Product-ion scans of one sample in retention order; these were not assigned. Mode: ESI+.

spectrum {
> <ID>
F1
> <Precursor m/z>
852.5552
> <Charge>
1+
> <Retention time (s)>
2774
peak_mz | relative abundance
184.0255 | 272
286.9940 | 554
435.3284 | 104
575.6370 | 101
597.4341 | 140
667.6315 | 216
711.7130 | 134
740.6793 | 232
765.6167 | 150
792.5859 | 307
793.7405 | 391
808.6707 | 122
834.7246 | 999
835.7577 | 185
}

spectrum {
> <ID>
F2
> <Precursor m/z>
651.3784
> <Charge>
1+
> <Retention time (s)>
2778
peak_mz | relative abundance
149.0814 | 47
177.0936 | 118
363.1997 | 164
419.2660 | 544
445.2838 | 147
475.3297 | 515
529.2939 | 48
595.4094 | 999
}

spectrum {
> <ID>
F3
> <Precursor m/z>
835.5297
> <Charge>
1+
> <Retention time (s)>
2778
peak_mz | relative abundance
473.3334 | 174
499.2328 | 161
553.4546 | 163
575.5732 | 463
747.8666 | 165
748.7096 | 190
750.6887 | 243
761.7993 | 155
775.6854 | 150
776.7369 | 229
777.7604 | 165
803.8423 | 170
817.6385 | 999
818.7740 | 304
}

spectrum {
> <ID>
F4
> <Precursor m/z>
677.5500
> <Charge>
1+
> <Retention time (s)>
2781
peak_mz | relative abundance
184.0728 | 999
185.0765 | 260
186.0772 | 117
}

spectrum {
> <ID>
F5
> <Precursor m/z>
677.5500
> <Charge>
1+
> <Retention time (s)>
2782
peak_mz | relative abundance
184.0458 | 999
185.0515 | 282
186.0577 | 107
659.6621 | 129
}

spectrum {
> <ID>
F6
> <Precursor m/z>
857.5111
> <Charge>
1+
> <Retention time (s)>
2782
peak_mz | relative abundance
283.0001 | 999
575.5629 | 415
597.5667 | 586
615.6182 | 84
}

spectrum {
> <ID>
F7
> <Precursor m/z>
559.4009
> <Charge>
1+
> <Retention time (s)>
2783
peak_mz | relative abundance
446.6514 | 77
447.4838 | 46
501.5253 | 203
502.7860 | 785
503.5093 | 278
513.6501 | 47
523.6408 | 56
540.6248 | 240
541.5486 | 999
542.4662 | 137
}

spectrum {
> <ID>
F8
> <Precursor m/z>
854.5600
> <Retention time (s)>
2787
peak_mz | relative abundance
286.9978 | 999
288.0152 | 120
460.5411 | 127
549.5458 | 270
669.6163 | 610
724.8342 | 125
741.7819 | 119
742.7352 | 298
794.8380 | 161
796.8638 | 142
810.8557 | 149
818.6426 | 119
836.8519 | 993
837.7485 | 577
}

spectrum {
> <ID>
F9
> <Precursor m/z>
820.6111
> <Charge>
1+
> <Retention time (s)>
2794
peak_mz | relative abundance
227.2175 | 812
255.2330 | 999
255.8820 | 57
803.5984 | 425
}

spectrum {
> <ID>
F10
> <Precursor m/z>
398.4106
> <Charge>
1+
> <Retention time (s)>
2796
peak_mz | relative abundance
102.1362 | 42
299.3488 | 196
340.6927 | 80
341.4156 | 235
342.3022 | 999
343.2722 | 54
352.3694 | 280
354.4031 | 83
363.2881 | 55
370.4436 | 76
381.4220 | 898
}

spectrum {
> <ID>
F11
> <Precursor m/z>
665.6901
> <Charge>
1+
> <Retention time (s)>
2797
peak_mz | relative abundance
340.3669 | 999
541.6221 | 41
553.4461 | 43
605.6850 | 56
607.7067 | 50
609.4789 | 208
647.7143 | 147
648.7248 | 71
}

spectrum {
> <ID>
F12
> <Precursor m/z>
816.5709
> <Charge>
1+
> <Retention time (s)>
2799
peak_mz | relative abundance
184.1212 | 262
461.3282 | 139
463.3732 | 140
492.5982 | 79
631.7086 | 999
632.7319 | 86
654.6385 | 91
675.6637 | 197
697.7291 | 92
704.7637 | 243
758.6870 | 97
782.7694 | 247
798.7444 | 948
799.6626 | 327
}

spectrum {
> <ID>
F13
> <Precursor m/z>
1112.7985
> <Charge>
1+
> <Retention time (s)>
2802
peak_mz | relative abundance
227.2000 | 963
255.2311 | 188
283.2626 | 999
}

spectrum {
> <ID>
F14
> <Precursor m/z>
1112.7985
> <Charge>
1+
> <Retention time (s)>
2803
peak_mz | relative abundance
227.1693 | 204
255.1952 | 103
283.2374 | 999
1095.8064 | 252
}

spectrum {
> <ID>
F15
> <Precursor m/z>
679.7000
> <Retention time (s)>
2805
peak_mz | relative abundance
184.0727 | 999
185.0764 | 396
186.0771 | 424
187.0805 | 119
340.3562 | 80
}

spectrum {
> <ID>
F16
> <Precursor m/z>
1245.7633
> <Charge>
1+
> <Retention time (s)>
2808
peak_mz | relative abundance
408.3174 | 265
625.5059 | 316
718.9301 | 280
919.6716 | 319
1042.9788 | 536
1086.7346 | 704
1087.8590 | 281
1116.0411 | 288
1131.5980 | 356
1134.1312 | 370
1198.8857 | 505
1199.8838 | 300
1202.2251 | 381
1227.7827 | 999
}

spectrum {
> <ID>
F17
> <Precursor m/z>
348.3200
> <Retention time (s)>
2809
peak_mz | relative abundance
136.9889 | 134
138.1575 | 55
139.1357 | 71
150.1957 | 63
154.0904 | 125
250.2524 | 82
291.3460 | 92
311.3806 | 56
313.2905 | 168
316.7417 | 72
318.7917 | 63
319.3944 | 68
330.3203 | 999
331.3933 | 260
}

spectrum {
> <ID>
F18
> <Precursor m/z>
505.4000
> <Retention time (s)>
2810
peak_mz | relative abundance
393.4400 | 46
431.4702 | 43
445.4904 | 84
447.3319 | 74
448.3767 | 277
449.3480 | 997
487.5165 | 999
488.5359 | 42
}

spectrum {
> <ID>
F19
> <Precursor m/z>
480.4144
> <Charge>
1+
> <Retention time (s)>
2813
peak_mz | relative abundance
140.0836 | 111
433.4922 | 999
434.4160 | 107
461.5193 | 53
462.5130 | 123
}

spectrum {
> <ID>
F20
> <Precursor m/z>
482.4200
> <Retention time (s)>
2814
peak_mz | relative abundance
434.4805 | 242
435.4823 | 64
447.4144 | 54
464.6987 | 260
465.4737 | 999
}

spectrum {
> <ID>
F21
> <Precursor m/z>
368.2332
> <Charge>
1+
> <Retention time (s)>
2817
peak_mz | relative abundance
256.1786 | 44
270.2743 | 125
311.2285 | 299
312.2097 | 774
339.2393 | 109
340.3900 | 151
350.3643 | 96
353.2405 | 999
}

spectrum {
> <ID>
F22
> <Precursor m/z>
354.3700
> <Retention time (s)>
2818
peak_mz | relative abundance
103.0751 | 249
119.0699 | 11
163.1321 | 12
284.2941 | 16
297.1479 | 11
298.1507 | 30
312.3247 | 11
326.3402 | 10
354.3719 | 999
}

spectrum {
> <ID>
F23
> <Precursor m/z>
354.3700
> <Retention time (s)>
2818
peak_mz | relative abundance
103.0474 | 999
175.0942 | 604
284.3061 | 164
298.3023 | 122
310.3675 | 69
321.3958 | 57
336.3989 | 311
337.2563 | 338
}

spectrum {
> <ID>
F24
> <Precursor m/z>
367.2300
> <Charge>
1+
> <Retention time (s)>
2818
peak_mz | relative abundance
97.1009 | 30
227.1061 | 31
255.1008 | 209
283.1687 | 113
310.1921 | 31
311.1634 | 591
311.2360 | 52
339.2312 | 434
367.2261 | 999
}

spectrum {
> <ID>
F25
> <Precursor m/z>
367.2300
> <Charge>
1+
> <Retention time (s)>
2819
peak_mz | relative abundance
255.1510 | 94
311.2234 | 999
339.2867 | 238
349.3833 | 98
}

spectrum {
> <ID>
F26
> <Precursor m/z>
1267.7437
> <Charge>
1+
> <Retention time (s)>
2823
peak_mz | relative abundance
730.3405 | 116
902.7815 | 999
903.7908 | 186
1064.8192 | 717
1065.8107 | 157
}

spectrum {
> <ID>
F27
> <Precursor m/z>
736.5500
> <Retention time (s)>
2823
peak_mz | relative abundance
155.0098 | 60
184.0727 | 999
185.0768 | 112
186.0777 | 59
551.4917 | 113
}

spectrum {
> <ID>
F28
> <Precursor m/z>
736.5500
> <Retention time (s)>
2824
peak_mz | relative abundance
390.3141 | 43
549.6127 | 141
550.6541 | 225
551.6126 | 999
660.6588 | 47
678.6052 | 191
718.6085 | 93
}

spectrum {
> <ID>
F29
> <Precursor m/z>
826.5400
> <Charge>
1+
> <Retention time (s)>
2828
peak_mz | relative abundance
183.9940 | 777
255.2732 | 62
423.3113 | 62
560.4391 | 167
641.4980 | 76
672.5763 | 74
685.6904 | 100
714.7561 | 105
739.6675 | 140
767.7104 | 187
768.6211 | 62
790.8040 | 102
792.7446 | 159
808.6948 | 999
}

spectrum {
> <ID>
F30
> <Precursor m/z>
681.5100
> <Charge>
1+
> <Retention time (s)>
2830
peak_mz | relative abundance
184.0727 | 999
185.0764 | 408
186.0772 | 341
187.0807 | 42
}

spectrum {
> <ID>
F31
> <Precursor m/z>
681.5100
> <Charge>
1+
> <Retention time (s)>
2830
peak_mz | relative abundance
184.0382 | 999
185.0286 | 426
186.0317 | 284
186.9677 | 41
569.5637 | 106
663.6625 | 53
}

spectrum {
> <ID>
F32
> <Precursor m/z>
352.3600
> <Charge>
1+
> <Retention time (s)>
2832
peak_mz | relative abundance
97.0815 | 239
124.9996 | 213
128.1507 | 275
156.1383 | 147
170.1532 | 138
212.2128 | 543
221.2258 | 184
226.2491 | 919
279.3430 | 174
292.2969 | 262
293.3166 | 143
296.3382 | 859
297.2554 | 456
335.3970 | 999
}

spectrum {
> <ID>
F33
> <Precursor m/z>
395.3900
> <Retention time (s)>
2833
peak_mz | relative abundance
97.0879 | 85
109.1204 | 123
111.0904 | 189
123.1006 | 113
125.0978 | 86
137.1018 | 73
149.1308 | 163
151.1880 | 75
191.1724 | 230
233.2926 | 76
339.3260 | 70
359.4112 | 425
376.4132 | 212
377.4265 | 999
}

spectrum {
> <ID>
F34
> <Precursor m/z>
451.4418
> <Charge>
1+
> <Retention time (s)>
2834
peak_mz | relative abundance
109.0709 | 48
123.1307 | 81
125.1196 | 45
151.1159 | 96
165.1923 | 62
179.2272 | 42
193.1896 | 62
391.4097 | 62
393.4487 | 46
395.3682 | 308
415.5005 | 107
432.5199 | 77
433.4970 | 999
434.5012 | 355
}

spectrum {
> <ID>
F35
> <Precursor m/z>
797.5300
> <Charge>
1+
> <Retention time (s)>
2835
peak_mz | relative abundance
339.3459 | 259
361.3428 | 119
457.2601 | 477
458.3069 | 787
459.2857 | 999
460.2887 | 643
461.3380 | 437
625.6756 | 135
656.6729 | 143
685.7207 | 94
699.6824 | 114
738.6685 | 142
739.8053 | 87
779.6735 | 779
}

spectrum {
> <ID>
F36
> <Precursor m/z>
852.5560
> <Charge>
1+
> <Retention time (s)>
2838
peak_mz | relative abundance
184.0586 | 334
560.6466 | 250
574.7788 | 199
577.8506 | 233
667.7935 | 165
744.7579 | 167
746.7836 | 166
775.8417 | 214
776.8159 | 124
780.9187 | 136
792.6752 | 302
812.0615 | 128
820.9347 | 336
834.8228 | 999
}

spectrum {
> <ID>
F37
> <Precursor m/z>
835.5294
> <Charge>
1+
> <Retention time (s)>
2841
peak_mz | relative abundance
282.2997 | 73
475.3340 | 252
479.2887 | 580
497.2883 | 999
499.5233 | 59
575.6958 | 177
650.6680 | 83
748.6981 | 84
750.7938 | 78
759.6627 | 59
761.6885 | 88
775.7501 | 56
776.8093 | 74
817.7552 | 342
}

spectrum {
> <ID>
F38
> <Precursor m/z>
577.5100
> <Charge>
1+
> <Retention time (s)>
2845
peak_mz | relative abundance
237.1978 | 190
238.1917 | 193
265.2404 | 236
266.2498 | 220
320.3128 | 118
339.3034 | 619
340.3016 | 999
341.2743 | 268
352.2562 | 121
422.4630 | 260
463.4826 | 176
464.4477 | 592
465.4232 | 155
559.5875 | 258
}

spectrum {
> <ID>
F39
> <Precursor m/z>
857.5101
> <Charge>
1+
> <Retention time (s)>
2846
peak_mz | relative abundance
282.9707 | 999
575.5685 | 394
597.5467 | 796
615.6396 | 78
}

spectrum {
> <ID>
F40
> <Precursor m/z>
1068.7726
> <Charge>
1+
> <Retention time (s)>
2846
peak_mz | relative abundance
227.2001 | 977
255.2311 | 780
283.2626 | 999
}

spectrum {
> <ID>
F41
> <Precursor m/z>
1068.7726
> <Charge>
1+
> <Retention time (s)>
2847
peak_mz | relative abundance
227.1883 | 363
255.2293 | 519
283.2881 | 999
1051.8389 | 171
}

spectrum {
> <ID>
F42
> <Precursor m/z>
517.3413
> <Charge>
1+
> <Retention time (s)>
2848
peak_mz | relative abundance
247.1477 | 54
363.2652 | 101
394.4545 | 56
405.3649 | 264
419.2880 | 244
459.5001 | 41
460.7725 | 90
461.4016 | 999
475.3206 | 882
475.9763 | 42
498.5397 | 82
499.5446 | 351
}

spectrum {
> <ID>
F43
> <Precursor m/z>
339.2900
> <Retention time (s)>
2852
peak_mz | relative abundance
81.1057 | 131
95.0749 | 244
97.0758 | 226
109.0326 | 220
111.1141 | 160
121.1558 | 168
135.0920 | 245
149.0885 | 248
163.1732 | 149
165.1747 | 149
247.3094 | 550
265.2658 | 999
303.2823 | 315
321.3276 | 600
}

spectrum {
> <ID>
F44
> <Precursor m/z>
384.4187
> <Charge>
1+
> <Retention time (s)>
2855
peak_mz | relative abundance
103.0568 | 59
175.1364 | 44
212.2443 | 720
240.1900 | 48
268.3134 | 79
296.3561 | 86
323.3521 | 149
328.4002 | 144
352.4335 | 44
354.4290 | 52
366.4377 | 999
367.3630 | 116
}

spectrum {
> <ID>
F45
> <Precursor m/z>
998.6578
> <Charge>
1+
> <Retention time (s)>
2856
peak_mz | relative abundance
494.5646 | 276
512.6025 | 999
674.6414 | 165
812.7650 | 53
836.0106 | 53
836.8695 | 269
980.9293 | 150
981.8137 | 42
}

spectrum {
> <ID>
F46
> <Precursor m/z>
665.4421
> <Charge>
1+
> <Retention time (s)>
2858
peak_mz | relative abundance
347.3249 | 155
365.3264 | 47
463.4267 | 73
493.8265 | 57
541.5709 | 110
552.5029 | 63
563.3692 | 74
605.6416 | 59
607.5011 | 999
608.5446 | 272
609.5570 | 533
629.4969 | 43
646.6694 | 143
647.6568 | 315
}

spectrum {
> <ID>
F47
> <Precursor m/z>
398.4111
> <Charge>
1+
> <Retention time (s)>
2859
peak_mz | relative abundance
282.3146 | 502
284.3309 | 94
300.3250 | 70
310.3094 | 101
324.3621 | 160
338.3757 | 122
350.3774 | 44
354.3732 | 125
356.3878 | 293
368.3878 | 321
380.3874 | 999
}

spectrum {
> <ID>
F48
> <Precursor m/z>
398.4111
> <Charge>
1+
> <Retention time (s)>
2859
peak_mz | relative abundance
282.3326 | 526
356.4177 | 80
368.4384 | 119
380.4273 | 999
381.3681 | 105
}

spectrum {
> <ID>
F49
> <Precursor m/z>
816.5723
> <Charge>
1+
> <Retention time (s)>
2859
peak_mz | relative abundance
183.9981 | 130
210.1137 | 837
461.2883 | 66
463.3395 | 97
487.4193 | 41
631.7127 | 369
662.5690 | 50
702.6877 | 49
704.6127 | 104
758.6515 | 114
780.7305 | 72
782.7465 | 354
798.6854 | 999
799.7812 | 189
}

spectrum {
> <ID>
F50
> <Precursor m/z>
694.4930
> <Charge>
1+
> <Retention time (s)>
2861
peak_mz | relative abundance
124.9997 | 42
184.0728 | 999
495.2648 | 257
551.3267 | 100
658.6232 | 45
}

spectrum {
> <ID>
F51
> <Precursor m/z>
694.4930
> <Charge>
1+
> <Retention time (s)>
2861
peak_mz | relative abundance
184.0143 | 250
509.6122 | 42
579.6656 | 44
582.5303 | 111
607.4366 | 999
634.5705 | 46
636.6563 | 80
637.5003 | 68
638.5161 | 143
658.6913 | 72
659.6666 | 60
675.7292 | 98
676.6374 | 283
677.6900 | 94
}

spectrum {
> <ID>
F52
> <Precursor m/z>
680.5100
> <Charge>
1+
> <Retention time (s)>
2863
peak_mz | relative abundance
184.0728 | 999
185.0766 | 259
186.0773 | 141
}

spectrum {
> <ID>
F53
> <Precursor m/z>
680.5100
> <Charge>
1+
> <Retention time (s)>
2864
peak_mz | relative abundance
184.0420 | 999
185.0340 | 294
186.0180 | 110
}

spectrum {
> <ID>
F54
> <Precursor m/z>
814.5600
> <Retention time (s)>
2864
peak_mz | relative abundance
184.0144 | 559
184.8494 | 80
378.2927 | 88
530.6098 | 74
629.6331 | 999
630.6462 | 136
660.7209 | 69
671.5579 | 116
673.7063 | 73
701.7268 | 62
702.7507 | 118
720.7435 | 60
796.7401 | 473
797.6282 | 73
}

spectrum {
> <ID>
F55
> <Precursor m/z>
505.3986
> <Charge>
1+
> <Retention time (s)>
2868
peak_mz | relative abundance
255.2207 | 83
431.5255 | 66
447.4438 | 73
449.3270 | 386
459.5015 | 61
473.5630 | 53
486.7855 | 118
487.5457 | 999
}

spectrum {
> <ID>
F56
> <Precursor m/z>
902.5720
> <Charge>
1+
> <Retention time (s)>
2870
peak_mz | relative abundance
227.2377 | 507
228.1898 | 257
269.1480 | 186
309.1821 | 208
660.6117 | 217
717.8116 | 545
740.6282 | 277
789.7621 | 691
790.7627 | 654
817.8137 | 494
844.8849 | 349
866.7133 | 299
884.1851 | 624
884.8564 | 999
}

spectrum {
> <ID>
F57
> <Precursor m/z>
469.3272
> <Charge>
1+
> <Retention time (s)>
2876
peak_mz | relative abundance
189.1581 | 65
217.1248 | 133
259.2422 | 104
315.3706 | 51
329.3180 | 295
371.3998 | 68
385.4600 | 54
409.4301 | 76
411.4500 | 62
413.4185 | 123
427.5009 | 57
450.5138 | 858
451.4790 | 999
452.4400 | 223
}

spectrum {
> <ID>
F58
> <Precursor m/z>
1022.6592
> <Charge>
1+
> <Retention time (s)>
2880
peak_mz | relative abundance
310.3828 | 89
518.6105 | 999
536.5769 | 595
698.5457 | 188
842.8301 | 158
860.0485 | 112
860.8281 | 349
911.0359 | 175
919.7943 | 77
962.3096 | 120
964.7153 | 96
984.7494 | 185
1004.7977 | 771
1005.8208 | 228
}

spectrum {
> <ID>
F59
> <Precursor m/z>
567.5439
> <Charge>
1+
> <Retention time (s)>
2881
peak_mz | relative abundance
426.4302 | 211
507.6173 | 56
509.5730 | 371
510.7237 | 48
511.3679 | 348
548.5596 | 161
549.5069 | 999
550.5139 | 200
}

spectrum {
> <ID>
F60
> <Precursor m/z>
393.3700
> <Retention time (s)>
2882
peak_mz | relative abundance
109.0677 | 57
123.0953 | 60
137.1256 | 58
151.1054 | 58
165.1648 | 57
239.2441 | 57
267.2643 | 68
281.2469 | 74
309.3131 | 86
323.3356 | 57
347.4155 | 125
357.4124 | 113
375.4217 | 999
376.3184 | 253
}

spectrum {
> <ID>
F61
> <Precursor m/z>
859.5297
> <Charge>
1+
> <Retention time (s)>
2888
peak_mz | relative abundance
283.0370 | 330
284.0478 | 94
285.0085 | 56
575.7722 | 41
577.6367 | 102
597.6843 | 76
598.6028 | 72
599.6045 | 999
617.6860 | 45
674.8363 | 101
728.7386 | 66
747.7954 | 45
785.6179 | 61
841.7648 | 160
}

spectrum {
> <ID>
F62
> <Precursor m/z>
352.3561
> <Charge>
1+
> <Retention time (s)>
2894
peak_mz | relative abundance
83.1193 | 403
97.1235 | 999
109.0422 | 93
111.1194 | 820
125.0687 | 603
127.1155 | 73
139.0079 | 302
167.1772 | 181
198.2340 | 79
211.1563 | 64
212.2632 | 77
226.2853 | 65
240.2872 | 126
296.3307 | 158
}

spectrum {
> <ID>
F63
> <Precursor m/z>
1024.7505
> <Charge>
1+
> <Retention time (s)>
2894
peak_mz | relative abundance
227.1998 | 802
255.2309 | 999
283.2624 | 823
}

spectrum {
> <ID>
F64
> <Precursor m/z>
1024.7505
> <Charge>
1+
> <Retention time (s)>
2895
peak_mz | relative abundance
227.1789 | 458
255.2058 | 756
283.2425 | 999
1007.8497 | 150
}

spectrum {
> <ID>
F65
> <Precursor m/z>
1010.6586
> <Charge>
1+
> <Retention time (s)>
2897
peak_mz | relative abundance
506.5425 | 278
524.7018 | 64
726.6329 | 59
811.9081 | 82
830.8147 | 92
848.7726 | 126
871.1700 | 53
881.0361 | 55
897.9216 | 81
898.9298 | 150
924.5085 | 50
951.8724 | 53
974.8756 | 61
992.8857 | 999
}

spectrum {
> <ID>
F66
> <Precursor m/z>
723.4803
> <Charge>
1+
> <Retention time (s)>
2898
peak_mz | relative abundance
184.1012 | 163
333.3726 | 46
364.3319 | 82
384.4670 | 49
390.3466 | 282
391.3575 | 160
540.5790 | 49
663.6831 | 76
664.6002 | 999
665.5807 | 98
666.5450 | 70
704.6306 | 131
705.6663 | 330
706.5424 | 118
}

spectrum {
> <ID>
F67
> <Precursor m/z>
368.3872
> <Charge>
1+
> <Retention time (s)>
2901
peak_mz | relative abundance
310.3693 | 999
311.3525 | 51
312.2912 | 55
350.3896 | 247
}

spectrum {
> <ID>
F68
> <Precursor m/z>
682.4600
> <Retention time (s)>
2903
peak_mz | relative abundance
185.1090 | 47
186.1597 | 51
341.4091 | 981
342.3947 | 999
527.5285 | 56
570.5803 | 195
624.6591 | 47
626.6718 | 59
639.5852 | 49
664.5932 | 208
665.5560 | 299
}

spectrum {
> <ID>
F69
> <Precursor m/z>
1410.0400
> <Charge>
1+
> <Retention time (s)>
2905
peak_mz | relative abundance
704.6749 | 846
705.6451 | 999
706.6294 | 301
718.6552 | 100
719.7067 | 125
720.6561 | 42
887.7351 | 47
888.7416 | 61
}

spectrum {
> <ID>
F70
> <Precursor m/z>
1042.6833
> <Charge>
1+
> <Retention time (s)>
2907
peak_mz | relative abundance
538.6184 | 150
556.5845 | 999
718.6053 | 176
821.6010 | 52
880.0709 | 51
880.7682 | 382
951.7614 | 119
1024.9330 | 82
}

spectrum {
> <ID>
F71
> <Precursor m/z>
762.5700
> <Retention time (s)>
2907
peak_mz | relative abundance
184.0149 | 254
475.3143 | 47
575.5479 | 123
576.6116 | 161
577.5784 | 999
621.6191 | 349
675.5206 | 79
704.6542 | 53
744.5377 | 67
}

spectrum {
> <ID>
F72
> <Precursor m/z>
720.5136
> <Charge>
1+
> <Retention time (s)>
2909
peak_mz | relative abundance
184.1309 | 999
340.4123 | 352
408.4216 | 121
535.5833 | 118
579.6413 | 319
605.6971 | 471
623.5949 | 139
639.5774 | 133
661.8525 | 202
662.8040 | 211
665.6528 | 232
684.9653 | 137
702.7389 | 932
703.5940 | 524
}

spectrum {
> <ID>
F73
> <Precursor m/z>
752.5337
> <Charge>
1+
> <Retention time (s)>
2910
peak_mz | relative abundance
184.0525 | 999
363.3554 | 188
390.3603 | 340
391.4020 | 49
611.6615 | 112
647.6340 | 91
665.5553 | 174
676.6979 | 42
692.6167 | 115
693.6079 | 146
734.7284 | 256
}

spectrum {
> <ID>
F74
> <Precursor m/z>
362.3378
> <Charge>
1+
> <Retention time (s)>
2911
peak_mz | relative abundance
123.1300 | 151
124.1169 | 126
134.1230 | 177
137.0558 | 129
164.0687 | 159
168.1340 | 121
254.0924 | 138
270.3181 | 155
306.1903 | 213
307.1487 | 138
320.9821 | 128
344.1931 | 999
345.1978 | 510
345.8623 | 121
}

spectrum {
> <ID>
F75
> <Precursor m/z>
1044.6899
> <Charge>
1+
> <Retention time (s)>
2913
peak_mz | relative abundance
538.6237 | 262
539.7367 | 258
540.6138 | 66
556.6019 | 557
557.6507 | 999
558.7101 | 868
718.7122 | 95
719.9092 | 310
720.7615 | 354
880.5486 | 104
881.7479 | 248
882.7876 | 834
953.7681 | 78
1027.0045 | 171
}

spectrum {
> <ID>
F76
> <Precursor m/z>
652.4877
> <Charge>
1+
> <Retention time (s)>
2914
peak_mz | relative abundance
184.1511 | 117
523.6660 | 616
565.6902 | 79
576.7415 | 78
589.7236 | 74
592.6994 | 108
594.4821 | 313
596.5486 | 234
608.7375 | 87
616.5967 | 81
620.6597 | 104
633.8388 | 80
634.7108 | 999
635.6069 | 351
}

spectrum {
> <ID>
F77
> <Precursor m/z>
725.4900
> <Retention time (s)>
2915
peak_mz | relative abundance
184.0042 | 93
309.2668 | 66
361.2879 | 278
362.3114 | 226
364.2584 | 999
365.2186 | 446
583.5746 | 60
584.6298 | 129
589.7108 | 67
665.5813 | 482
666.5370 | 241
669.3905 | 131
706.6205 | 280
707.6188 | 390
}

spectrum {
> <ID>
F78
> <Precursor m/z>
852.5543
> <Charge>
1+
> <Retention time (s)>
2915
peak_mz | relative abundance
183.9615 | 843
575.6759 | 155
667.7690 | 165
711.6191 | 217
739.6233 | 242
740.6791 | 401
750.7402 | 319
776.8716 | 163
792.7655 | 147
793.6519 | 521
799.4717 | 248
834.2664 | 164
834.8827 | 999
835.8538 | 268
}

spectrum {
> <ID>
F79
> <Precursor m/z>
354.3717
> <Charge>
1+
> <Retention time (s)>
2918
peak_mz | relative abundance
86.0931 | 53
103.0787 | 999
175.1037 | 597
318.3658 | 49
326.4014 | 149
336.4183 | 493
337.3296 | 498
}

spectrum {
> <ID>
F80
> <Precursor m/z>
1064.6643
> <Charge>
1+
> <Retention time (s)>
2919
peak_mz | relative abundance
902.8059 | 999
903.7936 | 494
}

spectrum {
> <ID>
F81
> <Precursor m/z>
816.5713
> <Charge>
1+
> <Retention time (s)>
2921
peak_mz | relative abundance
184.1310 | 191
440.9124 | 97
631.6550 | 936
675.7466 | 124
704.8173 | 181
717.6781 | 124
729.4843 | 180
758.6847 | 265
780.7888 | 126
781.7118 | 127
782.7439 | 252
798.1296 | 288
798.7728 | 999
799.7524 | 478
}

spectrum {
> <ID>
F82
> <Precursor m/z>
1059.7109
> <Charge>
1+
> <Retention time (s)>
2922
peak_mz | relative abundance
305.1963 | 278
474.4113 | 248
617.9467 | 257
628.4365 | 231
724.7542 | 241
789.4135 | 301
843.7593 | 406
869.4979 | 427
900.2208 | 396
948.0603 | 288
957.0527 | 263
957.7056 | 225
1014.2115 | 999
1042.1454 | 663
}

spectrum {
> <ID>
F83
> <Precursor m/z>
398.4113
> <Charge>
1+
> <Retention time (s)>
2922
peak_mz | relative abundance
97.1009 | 75
300.3247 | 85
312.3617 | 133
327.0769 | 77
338.3764 | 340
350.3755 | 48
354.3722 | 208
356.3876 | 598
368.3882 | 216
371.0672 | 133
380.3874 | 999
}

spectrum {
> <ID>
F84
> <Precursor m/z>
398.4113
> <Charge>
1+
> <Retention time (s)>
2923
peak_mz | relative abundance
338.3832 | 173
354.4062 | 219
356.4268 | 241
380.4239 | 999
381.3958 | 98
}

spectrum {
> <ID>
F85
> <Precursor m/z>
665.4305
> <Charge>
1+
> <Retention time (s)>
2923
peak_mz | relative abundance
591.4396 | 115
608.5093 | 51
609.4529 | 493
647.5095 | 999
648.3562 | 59
}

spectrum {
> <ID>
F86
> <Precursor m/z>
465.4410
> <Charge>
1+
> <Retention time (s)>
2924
peak_mz | relative abundance
99.1296 | 98
123.0921 | 98
140.1529 | 119
155.1332 | 470
237.2615 | 189
324.4012 | 94
392.4644 | 58
393.4647 | 255
409.4332 | 779
418.4948 | 54
433.5199 | 282
446.5156 | 429
447.5327 | 999
448.5029 | 161
}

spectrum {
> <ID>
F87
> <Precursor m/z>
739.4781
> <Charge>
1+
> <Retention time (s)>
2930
peak_mz | relative abundance
184.0726 | 999
185.0764 | 209
186.0770 | 81
}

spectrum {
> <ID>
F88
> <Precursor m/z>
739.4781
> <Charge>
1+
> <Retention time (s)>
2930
peak_mz | relative abundance
184.0745 | 999
185.1688 | 228
318.3341 | 91
364.3801 | 162
377.3984 | 200
459.5268 | 136
500.4840 | 81
599.6103 | 854
680.6440 | 160
681.6632 | 266
683.5941 | 68
721.6741 | 304
722.7384 | 700
723.6375 | 90
}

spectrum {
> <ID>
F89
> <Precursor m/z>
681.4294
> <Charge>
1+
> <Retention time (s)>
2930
peak_mz | relative abundance
184.0727 | 223
185.0763 | 94
186.0773 | 78
457.1763 | 97
481.2121 | 118
495.2672 | 97
513.2388 | 999
535.2953 | 217
537.2748 | 283
569.3013 | 833
591.3580 | 246
593.3373 | 158
625.3627 | 215
647.4206 | 169
}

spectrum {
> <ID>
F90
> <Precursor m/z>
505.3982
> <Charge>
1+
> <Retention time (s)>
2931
peak_mz | relative abundance
447.5259 | 67
449.4594 | 167
459.5053 | 84
469.5546 | 108
475.6788 | 47
487.5266 | 999
488.5017 | 114
}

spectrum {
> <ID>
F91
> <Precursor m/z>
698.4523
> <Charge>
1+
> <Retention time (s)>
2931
peak_mz | relative abundance
385.4637 | 44
638.5558 | 82
639.5757 | 45
680.9072 | 166
681.5873 | 999
}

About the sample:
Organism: Homo sapiens
Acquired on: LTQ Orbitrap Velos
Preparation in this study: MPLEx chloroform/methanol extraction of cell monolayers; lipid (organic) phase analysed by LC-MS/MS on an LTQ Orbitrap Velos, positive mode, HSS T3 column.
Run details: method: lipidomics LC-MS/MS positive mode, HSS T3 column, LTQ Orbitrap Velos; treatment: mock infection; time: 0 h; material: primary human airway epithelial cells
Study: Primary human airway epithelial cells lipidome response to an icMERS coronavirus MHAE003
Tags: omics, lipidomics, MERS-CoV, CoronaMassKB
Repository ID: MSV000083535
